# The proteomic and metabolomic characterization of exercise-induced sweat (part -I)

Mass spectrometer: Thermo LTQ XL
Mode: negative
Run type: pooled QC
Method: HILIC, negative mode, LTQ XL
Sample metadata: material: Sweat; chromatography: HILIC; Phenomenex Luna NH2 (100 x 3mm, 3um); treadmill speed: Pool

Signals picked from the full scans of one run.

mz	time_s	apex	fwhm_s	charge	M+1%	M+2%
257.070	1096	5.2e4	9	-	-	-
186.808	1098	3.2e4	1	-	-	-
193.054	1099	3.1e4	3	-	-	-
100.962	1100	4.1e4	7	-	-	-
193.055	1100	2.2e4	2	-	-	-
186.818	1102	3.0e4	2	-	-	-
129.056	1104	4.4e4	4	-	-	-
193.054	1107	2.7e4	2	-	-	-
129.056	1108	3.5e4	2	-	-	-
186.791	1108	2.3e4	2	-	-	-
186.816	1111	2.6e4	2	-	-	-
129.056	1113	4.0e4	7	-	-	-
129.056	1117	4.0e4	4	-	-	-
186.823	1118	3.0e4	1	-	-	-
257.070	1119	5.0e4	12	-	-	-
186.812	1119	2.7e4	1	-	-	-
193.054	1122	3.1e4	1	-	-	-
186.809	1122	2.9e4	2	-	-	-
186.805	1126	3.0e4	3	-	-	-
193.055	1135	2.5e4	4	-	-	-
129.056	1136	3.4e4	6	-	-	-
193.054	1140	2.7e4	3	-	-	-
186.830	1149	2.3e4	2	-	-	-
186.802	1151	2.6e4	1	-	-	-
186.798	1153	2.4e4	2	-	-	-
100.961	1158	4.0e4	17	-	-	-
186.822	1160	2.6e4	2	-	-	-
186.796	1160	2.5e4	2	-	-	-
129.056	1163	2.6e4	5	-	-	-
186.825	1164	3.0e4	2	-	-	-
129.056	1165	2.9e4	5	-	-	-
186.836	1165	2.4e4	1	-	-	-
128.960	1167	4.6e4	11	-	-	-
137.010	1170	2.4e4	1	-	-	-
129.056	1174	3.1e4	3	-	-	-
186.809	1175	3.1e4	2	-	-	-
186.795	1179	2.1e4	1	-	-	-
100.961	1181	4.2e4	21	-	-	-
193.054	1182	3.1e4	3	-	-	-
129.056	1183	3.3e4	10	-	-	-
186.793	1187	2.7e4	2	-	-	-
137.010	1187	2.4e4	2	-	-	-
186.810	1188	4.1e4	1	-	-	-
193.054	1188	3.3e4	5	-	-	-
129.056	1189	2.5e4	1	-	-	-
193.054	1192	3.6e4	2	-	-	-
186.813	1193	3.0e4	1	-	-	-
186.811	1197	2.6e4	2	-	-	-
193.054	1197	3.0e4	3	-	-	-
100.962	1200	4.0e4	5	-	-	-
186.809	1205	3.2e4	3	-	-	-
193.055	1205	2.5e4	3	-	-	-
129.056	1206	3.8e4	10	-	-	-
186.801	1209	3.1e4	2	-	-	-
186.810	1210	2.9e4	2	-	-	-
128.960	1210	4.9e4	31	-	-	-
193.055	1212	2.7e4	3	-	-	-
121.031	1214	2.7e4	2	-	-	-
193.054	1216	2.9e4	3	-	-	-
186.799	1216	3.2e4	4	-	-	-
129.056	1219	3.4e4	7	-	-	-
186.814	1219	2.6e4	2	-	-	-
186.796	1222	3.3e4	1	-	-	-
100.961	1222	4.1e4	21	-	-	-
129.056	1225	3.6e4	9	-	-	-
193.054	1227	3.1e4	6	-	-	-
186.814	1234	2.5e4	2	-	-	-
129.056	1235	3.6e4	13	-	-	-
193.054	1240	3.3e4	12	-	-	-
137.009	1242	2.7e4	2	-	-	-
193.054	1243	2.1e4	2	-	-	-
186.805	1244	3.3e4	3	-	-	-
186.804	1247	3.2e4	2	-	-	-
193.054	1249	3.0e4	6	-	-	-
193.055	1252	2.5e4	1	-	-	-
128.960	1253	5.1e4	14	-	-	-
100.961	1253	4.0e4	30	-	-	-
129.056	1254	3.9e4	17	-	-	-
186.785	1257	2.5e4	2	-	-	-
186.810	1262	2.8e4	1	-	-	-
100.961	1263	4.1e4	26	-	-	-
193.054	1266	3.3e4	3	-	-	-
186.797	1267	2.3e4	2	-	-	-
129.056	1269	3.2e4	2	-	-	-
186.812	1270	2.8e4	1	-	-	-
186.790	1271	2.6e4	2	-	-	-
128.960	1273	4.2e4	14	-	-	-
129.056	1274	3.0e4	5	-	-	-
193.054	1274	2.7e4	1	-	-	-
193.055	1277	2.7e4	2	-	-	-
186.816	1279	2.9e4	2	-	-	-
129.056	1280	3.1e4	4	-	-	-
102.957	1283	1.9e4	2	-	-	-
193.055	1285	2.6e4	2	-	-	-
186.804	1287	2.2e4	2	-	-	-
